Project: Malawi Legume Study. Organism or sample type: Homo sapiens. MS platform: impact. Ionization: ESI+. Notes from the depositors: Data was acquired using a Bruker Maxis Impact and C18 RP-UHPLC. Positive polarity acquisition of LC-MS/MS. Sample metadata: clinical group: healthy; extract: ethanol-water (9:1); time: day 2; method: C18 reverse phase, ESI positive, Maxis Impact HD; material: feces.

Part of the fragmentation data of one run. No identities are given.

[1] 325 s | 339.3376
**above 20% of base peak** 337.1047 339.3379
**5-20%** 86.0961 322.3140
**below 5%** 76.9715 83.0866 95.0836 97.0630 97.0999 121.0995 123.0804 126.0978 130.1613 135.1174 177.1533 190.0842 203.1520 219.2109 237.2284 246.9307 247.1328 247.2501 260.1765 288.0794 290.9492 296.1529 297.9543 298.1151 299.9062 304.0181 311.9713 321.2462 323.3010 324.3362 337.2078 337.2391

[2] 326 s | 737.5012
**above 20% of base peak** 737.5021
**below 5%** 113.1060 117.9996 184.0714 195.0457 228.9806 245.1399 273.1389 281.0012 288.2788 298.9008 313.0362 313.3199 318.0954 319.9937 325.0986 360.1357 362.9966 426.1884 430.2882 434.0281 447.2841 457.0138 489.2990 508.2927 511.4028 514.7432 569.6616 571.8764 592.8378 656.0618 658.3712 689.0225 694.9064 734.5831 735.6323

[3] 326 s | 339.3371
**above 20% of base peak** 86.0963 337.1043 339.3357
**5-20%** 103.1196 322.3168 323.3139
**below 5%** 99.9855 122.1052 136.0733 148.0303 163.0780 171.0166 176.9722 181.1681 185.0686 194.0480 195.1043 203.0275 205.0391 214.8255 215.0650 254.1736 257.1278 258.1556 264.9603 267.2479 274.9314 300.7412 307.0305 323.2343 323.2763 331.1352 336.0869 337.1933 337.2325 337.6966

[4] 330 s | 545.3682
**above 20% of base peak** 545.3656
**5-20%** 110.0722 162.1129 228.1034 318.0693 337.1139 347.3028 394.0197 434.7209 463.7217 484.3510 503.3197 518.9761 527.3702 543.0801 543.3601
**below 5%** 154.0486 210.0624 246.9834 266.1270 274.0241 284.2997 300.1910 314.0630 314.1606 339.2126 340.2207 381.2393 398.2826 409.9146 430.9390 464.1235 521.0635 521.3260 526.2224 528.1268

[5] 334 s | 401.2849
**above 20% of base peak** 399.3055 399.3286 401.2880
**5-20%** 115.0830 115.9604 124.0762 128.9514 130.0490 140.0670 150.1216 176.0870 180.0977 207.1366 215.0191 245.1930 245.9079 287.0497 290.0752 311.1867 314.9049 317.9578 318.3276 320.8589 352.1478 354.1595 356.3044 356.9541 359.0088 376.9185 383.3274 389.0431
**below 5%** 138.0871 256.2598 287.1445 287.2152 323.2056

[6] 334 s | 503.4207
**above 20% of base peak** 145.1349 485.4073 503.4215
**5-20%** 128.1070 146.1385 486.4168 487.4113
**below 5%** 86.0962 129.8435 133.1009 135.0927 166.0721 177.1296 187.0267 219.1726 227.1692 247.1847 274.9498 279.2416 282.0344 322.2728 323.3010 337.1075 341.2791 342.2873 384.3313 422.0703 426.3729 443.3906 444.3952 461.2434 461.3998 462.2828 464.7444 485.3581 501.3507

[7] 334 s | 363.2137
**above 20% of base peak** 363.2124
**5-20%** 86.0962 103.1227 109.0989 164.0777 215.0250 238.2250 243.1109 263.2334 297.2062 301.1241 312.9852 317.9240 335.0204 335.1959 361.2759
**below 5%** 164.8753 179.1074 190.9145 200.0710 215.1694 219.1395 275.1198 299.1505 321.1360 329.8554 344.3943 345.0929 347.1622 348.3268

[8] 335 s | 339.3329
**above 20% of base peak** 86.0957 337.1077
**5-20%** 231.1749 277.1779 322.3120
**below 5%** 79.0553 81.0685 83.0888 87.0925 88.1007 103.1214 109.1012 111.0393 125.1365 131.1151 137.0620 140.0510 140.1143 143.0555 145.1034 181.1020 189.1291 203.1822 210.1813 213.1644 220.2192 224.8693 236.1012 243.0293 254.1393 256.9487 266.2584 273.9685 285.2208 323.3212 331.6796

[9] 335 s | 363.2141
**above 20% of base peak** 86.0953 95.0905 103.1243 107.0850 130.1057 147.1167 154.0641 163.1129 180.0776 180.1225 203.0648 234.8839 236.0024 265.2272 267.1599 271.1714 286.0322 305.2097 321.1716 325.1693 327.2637 339.2199 348.3256 349.3246 351.1456 361.1572 361.1871 361.2892

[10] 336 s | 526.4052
**above 20% of base peak** 123.1185 142.0268 221.1068 325.1620 341.3016 496.3134 526.4110
**5-20%** 106.0536 111.1143 121.0621 133.0886 142.9374 147.1130 199.1368 213.1635 219.0368 223.1107 243.1107 271.0196 279.0969 288.2729 337.0586 339.3056 365.9792 367.3430 371.2122 417.8400 431.2345 432.9746 435.1711 447.6565 469.2896 477.9499 483.3473 491.4016 511.3904

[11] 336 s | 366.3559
**above 20% of base peak** 86.0945 103.1218 110.0721 160.8723 311.2840 318.8754 366.3523
**5-20%** 87.0978 97.0655 121.1004 176.0228 177.0250 194.9463 219.1302 233.0301 258.9255 271.0210 311.2347 320.2816 333.2651 339.2224 341.1723 341.2342 348.3267 364.2864 364.3383

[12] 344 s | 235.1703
**above 20% of base peak** 235.1720
**5-20%** 83.0480 174.1000 179.1110 180.1107 215.8587
**below 5%** 97.9919 109.0984 118.9499 153.9364 212.9960 217.0593 219.0684

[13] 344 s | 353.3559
**above 20% of base peak** 334.3121 351.3357 353.3563
**5-20%** 86.0982 95.0868 96.0881 103.1227 119.0870 123.0419 128.1050 135.0839 141.9949 168.1413 171.0335 225.2041 243.1297 264.2709 280.2646 284.1139 305.2868 311.1214 313.2946 320.2862 334.2801 335.0670 336.3198 338.3062
**below 5%** 126.0652 138.0904 189.0437 204.1812 249.2382 271.2701 283.0600 331.3037 335.3152

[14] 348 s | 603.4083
**above 20% of base peak** 603.4070
**5-20%** 114.0353 180.0957 185.0098 190.0655 195.0387 205.0718 247.1105 284.2036 303.1294 341.0735 352.1545 369.2343 378.2704 389.1572 421.0743 447.0133 452.1618 487.2578 537.0153 539.2686 553.0013 561.3698 562.2658 562.9518 601.3644
**below 5%** 133.0596 262.9213 305.1897 310.0464 319.1550 341.3060 416.2751 464.4077 498.9730 574.0318

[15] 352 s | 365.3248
**above 20% of base peak** 86.0976 98.0695 129.0678 130.0691 147.1165 149.0967 155.0878 158.9290 169.1009 171.1131 178.9609 211.0562 211.1497 214.1337 220.0244 225.8992 234.0662 237.1660 238.9476 257.2359 263.9742 283.2459 305.1759 313.2609 323.1526 325.2657 348.3084 348.3383 357.2213 360.1758 363.2013 363.2927

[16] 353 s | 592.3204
**above 20% of base peak** 180.1027 299.1395 300.1380 305.1834 345.1821
**5-20%** 91.1204 164.9288 224.0995 225.1071 226.1038 257.1292 271.1483 285.1581 301.1554 303.1620 324.2950 343.1605 344.1729 385.2320 470.2611 498.2650 589.3067
**below 5%** 170.0950 181.1098 197.1082 199.1181 227.1597 244.1372 284.1228 290.1605 297.0742 307.1370 444.2957 463.0741 466.2468 592.3174

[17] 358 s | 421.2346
**above 20% of base peak** 145.1351 337.2100 355.2128 419.1806 421.2365
**5-20%** 83.0625 86.0960 110.0656 128.1089 132.0456 134.9905 163.9883 169.0194 180.9847 183.1413 191.0580 195.0592 195.1158 198.9682 208.0907 221.0569 230.2113 241.1933 263.1426 271.1430 293.2971 298.1569 319.1981 321.1415 321.2289 322.2470 331.2123 364.3153 412.2220 419.0782 419.2625

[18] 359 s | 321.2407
**above 20% of base peak** 121.0641 321.2397
**5-20%** 138.0901
**below 5%** 83.0836 97.0770 97.1001 98.9864 111.1166 122.0640 123.1132 139.0928 147.0866 147.1159 149.1312 151.1138 153.1311 160.0806 169.1256 175.1404 181.2002 183.1463 187.0670 189.1622 194.1643 197.1487 200.2074 216.2005 221.0704 245.2290 263.2381 269.1950 281.2483 282.2514 301.2115 319.2214 319.2802

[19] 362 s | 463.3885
**above 20% of base peak** 463.3896
**5-20%** 81.0631 149.1006 150.0607 165.0928 166.0991 251.0062 291.2915 295.0751 327.3103 420.2577 461.3878
**below 5%** 130.0878 133.1024 134.0706 148.1097 165.9267 205.1271 228.1416 233.1533 246.0735 303.9713 313.1545 321.2292 338.0519 343.1899 353.1480 369.2009 370.2685 388.1054 395.1770 397.1458 406.2629 416.2675 439.2041 443.7201

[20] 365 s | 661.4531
**above 20% of base peak** 661.4527
**5-20%** 117.9968 197.0820 201.0744 230.1687 268.2684 297.9396 299.0424 312.9264 343.2208 349.0982 367.1348 413.3047 434.1880 485.0471 488.2022 508.7779 522.5193 523.4733 524.5104 577.3683 582.0498 586.3779 592.1548 605.7016 623.0135 629.3483 650.0081 658.0732 658.3540 658.4932 659.4915
**below 5%** 171.1098 365.1374 458.2161 487.3829

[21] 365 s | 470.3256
**above 20% of base peak** 85.0292 313.2791 470.3244
**5-20%** 92.0570 118.0885 138.0571 139.0792 144.0604 149.1002 155.0822 156.0789 165.0579 183.0651 215.1768 232.2116 278.2928 299.1837 304.1728 306.0605 314.2674 323.6761 327.3084 339.3348 343.2141 357.2961 359.1786 392.3710 407.7037 414.7393 429.2650 443.1230 451.3015 468.2305 468.2782 468.3144 468.3945

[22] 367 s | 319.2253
**above 20% of base peak** 319.2245
**5-20%** 275.1590
**below 5%** 95.0870 97.1020 111.0441 117.0663 121.1037 131.0848 150.0636 150.1369 163.1524 189.1719 204.0840 207.0796 213.1146 239.8282 259.0294 281.1158 287.1579 292.1394 293.1327 293.1799 295.1580 298.1689 299.2262 299.3115 300.3198 303.1566 311.1705 317.1153 317.1790 317.2532 317.3313

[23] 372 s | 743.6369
**above 20% of base peak** 377.3148 389.3145 390.3138
**5-20%** 235.8398 378.3162
**below 5%** 158.9963 198.0557 212.0118 246.9540 274.9487 299.1389 318.0536 321.2411 367.3218 371.1788 383.0755 397.0283 409.1099 409.9806 420.2652 435.2219 449.1941 470.2131 481.1145 503.1698 529.2833 593.3239 603.5462 635.1377 641.9396 695.0211 706.5068 719.2805 722.4087 730.5527 741.3661

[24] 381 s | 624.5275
**above 20% of base peak** 323.2565
**5-20%** 324.2599 622.0307
**below 5%** 325.2625 540.0056

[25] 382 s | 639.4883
**above 20% of base peak** 339.2235 357.2320 358.2330 375.2443 639.4902
**5-20%** 321.2117 322.2166 337.1050 340.2242 376.2448
**below 5%** 132.8370 167.1471 195.1152 235.1384 264.3011 293.1866 320.2295 323.2563 324.2315 334.9829 338.1100 339.1197 339.1423 341.1896 341.2288 343.2222 345.2293 358.1604 359.2296 361.2257 377.2298 380.2584 398.2612 557.3530 614.3264 637.3527

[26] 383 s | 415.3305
**above 20% of base peak** 415.3308
**5-20%** 131.1175
**below 5%** 97.0321 114.0574 114.0768 114.0941 137.0562 141.1369 149.0972 175.1087 191.1855 287.2372 310.2518 343.1867 345.2398 358.3096 360.7124 365.1826 375.2397 375.3456 405.2917 410.5044 412.2335 413.3239

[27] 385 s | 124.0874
**above 20% of base peak** 124.0866
**below 5%** 83.0622

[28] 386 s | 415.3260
**above 20% of base peak** 415.3318
**5-20%** 80.9512 86.0892 87.0916 112.0884 115.0927 119.9516 151.1162 156.0761 159.0613 161.0984 214.1445 257.1278 282.1317 345.2350 350.3408 375.2169 413.3465
**below 5%** 105.0348 114.0896 123.0558 163.0765 179.0137 199.1450 233.1883 269.1429 275.1997 295.1232 300.2434 352.2585 353.2207 370.3579 373.1829 380.2640 413.1282 413.2861

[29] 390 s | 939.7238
**above 20% of base peak** 343.2228 344.2256 641.4739
**5-20%** 642.4781
**below 5%** 345.2281 355.2165 635.4558 636.4609 637.4653 639.4515 643.4816

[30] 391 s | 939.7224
**above 20% of base peak** 343.2231 641.4765
**5-20%** 344.2271 642.4778
**below 5%** 345.2314 355.2194 635.4532 636.4604 637.4630 643.4768 663.4576

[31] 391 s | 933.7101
**above 20% of base peak** 343.2240 355.2155 373.2260 635.4578 636.4620
**5-20%** 337.2058 344.2289 356.2194 374.2321 637.4701 641.4736
**below 5%** 187.8477 325.2087 341.2091 343.3225 350.0901 373.3528 377.2182 391.2599 431.2760 634.2043 635.2107 635.2986 635.3469 636.3734 638.4664 639.4538 657.4455 658.4478 659.4180 659.4558 663.4268 663.4673

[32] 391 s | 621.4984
**above 20% of base peak** 321.2411
**5-20%** 322.2443
**below 5%** 323.2472 413.9751 475.9943 477.9942 540.0102 558.0209

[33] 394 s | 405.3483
**above 20% of base peak** 145.1328 403.3300 405.3434
**5-20%** 86.0986 100.0766 128.1040 129.0993 149.0997 179.1018 403.2819
**below 5%** 120.0491 137.0556 150.1019 163.0355 166.0710 177.0986 219.0154 226.0581 249.1435 250.1203 254.0281 291.2072 308.2315 313.2182 320.3062 328.1944 334.2885 341.7139 345.2368 365.3546 367.9157 368.1950 378.3429

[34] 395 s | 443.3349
**above 20% of base peak** 443.3360
**5-20%** 423.3679 441.3747
**below 5%** 87.0410 111.0725 119.0870 131.0879 133.1028 138.8387 139.1161 140.1141 140.9592 146.1053 156.0793 161.1382 164.1508 167.0768 193.1594 203.1890 207.1802 215.1744 218.1975 235.1341 275.2383 300.2630 317.2063 326.6600 340.2220 342.7379 355.2204 376.2728 405.3476 410.3479 419.0176 424.3693 425.3613

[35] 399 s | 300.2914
**above 20% of base peak** 300.2880
**5-20%** 82.0730 83.0858 85.0974 90.9771 95.0824 109.1030 123.1171 141.1351 142.1293 153.1268 158.1904 166.1605 167.1511 179.1494 195.1713 197.1868 222.0033 239.2303 253.2551 258.1799 258.7844 264.2368 281.2807 282.2405 282.3193 283.1883 283.2737 284.1761 284.2358 298.2496
**below 5%** 137.0950 154.1303 221.1336 242.1672 281.2429

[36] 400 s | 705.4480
**above 20% of base peak** 184.0741 391.3316
**5-20%** 392.3358 703.5804
**below 5%** 89.0586 94.1128 99.0477 131.0689 153.0279 185.0704 209.0228 226.0615 235.9615 306.0801 337.1040 387.1154 390.2931 391.2384 392.8237 393.3368 448.9324 503.3026 554.2653 566.5487 567.5585 634.0580 702.5574

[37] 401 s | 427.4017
**above 20% of base peak** 79.0569 85.0302 99.1193 100.0728 140.0468 149.0937 167.0251 180.1063 220.1227 231.0167 251.1248 276.2238 285.2455 288.9242 312.2984 325.9762 345.3192 350.7207 354.1205 354.2407 358.2421 365.3644 367.2897 369.0076 393.3221 404.1784 408.3129 425.1739 425.2834 425.3651 425.4059 425.6703

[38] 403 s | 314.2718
**above 20% of base peak** 76.0362 149.0615
**5-20%** 81.0721 83.0934 95.0895 105.0371 119.0054 123.0796 123.1299 125.0915 150.0643 181.0122 186.9102 189.1018 207.0784 239.2413 240.2311 298.2715 312.2688 314.2736
**below 5%** 270.1284 296.3259

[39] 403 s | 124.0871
**above 20% of base peak** 124.0873
**below 5%** 107.0612

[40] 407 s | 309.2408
**above 20% of base peak** 309.2422
**5-20%** 83.0930 125.1386 136.1218 140.1194 153.0081 159.0508 174.9484 192.1813 197.1951 206.0094 212.0143 230.1035 236.1577 242.8731 249.1425 252.1262 293.1883 294.0556 307.1836 307.2424
